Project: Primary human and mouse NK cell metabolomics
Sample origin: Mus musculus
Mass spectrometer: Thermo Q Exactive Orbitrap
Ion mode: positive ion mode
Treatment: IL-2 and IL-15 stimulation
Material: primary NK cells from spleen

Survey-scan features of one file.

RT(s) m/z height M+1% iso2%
985 243.134 2.7e3 - -
985 384.220 2.7e3 - -
985 261.160 2.5e3 - -
985 122.071 1.9e3 - -
987 234.918 1.7e4 - -
987 296.918 8.5e3 - -
987 256.059 6.3e3 - -
987 286.165 3.5e3 - -
987 110.060 3.1e3 - -
987 137.984 2.4e3 - -
987 184.097 2.3e3 - -
987 130.967 2.2e3 - -
987 158.096 2.2e3 - -
987 134.081 1.9e3 - -
990 274.936 6.8e3 - -
990 380.900 6.2e3 - -
990 212.936 4.6e3 - -
990 104.009 4.4e3 - -
990 526.882 3.9e3 - -
990 340.881 3.8e3 - -
990 252.928 3.5e3 - -
990 249.123 3.5e3 - -
990 239.149 3.3e3 - -
990 258.206 3.1e3 - -
990 331.174 2.9e3 - -
990 288.217 2.5e3 - -
990 174.149 2.5e3 - -
990 163.087 2.4e3 - -
992 274.910 6.7e3 - -
992 162.128 3.1e3 - -
992 142.006 2.8e3 - -
992 129.102 2.6e3 - -
992 228.910 2.2e3 - -
994 147.998 1.1e4 - -
994 358.918 5.7e3 - -
994 236.164 3.8e3 - -
994 538.162 3.8e3 - -
994 123.092 3.4e3 - -
994 120.973 3.3e3 - -
994 405.199 2.8e3 - -
994 140.972 2.7e3 - -
996 146.990 4.2e3 - -
996 141.113 2.8e3 - -
999 452.321 3.3e3 - -
1001 250.891 7.6e3 - -
1001 235.137 5.2e3 - -
1004 184.920 1.2e4 - -
1004 122.946 1.0e4 - -
1004 146.926 5.4e3 - -
1004 312.892 3.7e3 - -
1004 208.133 3.0e3 - -
1004 196.097 2.9e3 - -
1004 183.078 2.8e3 - -
1004 295.190 2.5e3 - -
1004 95.086 2.4e3 - -
1004 209.158 2.0e3 - -
1006 344.227 2.3e3 - -
1009 266.865 5.1e3 - -
1009 202.918 3.0e3 - -
1011 282.839 3.8e3 - -
1011 109.102 3.4e3 - -
1011 209.165 2.7e3 - -
1011 227.164 2.6e3 - -
1011 165.071 2.2e3 - -
1011 190.090 2.2e3 - -
1014 137.133 2.9e3 - -
1014 212.078 2.9e3 - -
1014 204.160 2.8e3 - -
1014 177.149 2.5e3 - -
1014 264.180 2.4e3 - -
1014 125.100 2.2e3 - -
1016 162.899 7.5e3 - -
1016 255.195 3.4e3 - -
1016 210.197 2.8e3 - -
1018 200.894 8.3e3 - -
1018 421.173 3.7e3 - -
1018 121.089 2.4e3 - -
1018 150.121 2.3e3 - -
1018 132.066 2.0e3 - -
1020 79.990 5.8e3 - -
1020 223.133 4.0e3 - -
1020 210.149 3.7e3 - -
1020 260.185 2.9e3 - -
1020 177.127 2.9e3 - -
1020 193.143 2.8e3 - -
1020 108.081 2.7e3 - -
1020 165.127 2.6e3 - -
1020 269.138 2.5e3 - -
1020 255.232 2.2e3 - -
1020 183.098 2.1e3 - -
1020 124.084 2.0e3 - -
1023 216.868 5.9e3 - -
1023 353.206 2.9e3 - -
1023 159.149 2.8e3 - -
1023 127.112 2.5e3 - -
1025 178.873 6.5e3 - -
1025 96.928 5.3e3 - -
1025 222.149 3.2e3 - -
1025 336.180 2.8e3 - -
1025 218.892 2.7e3 - -
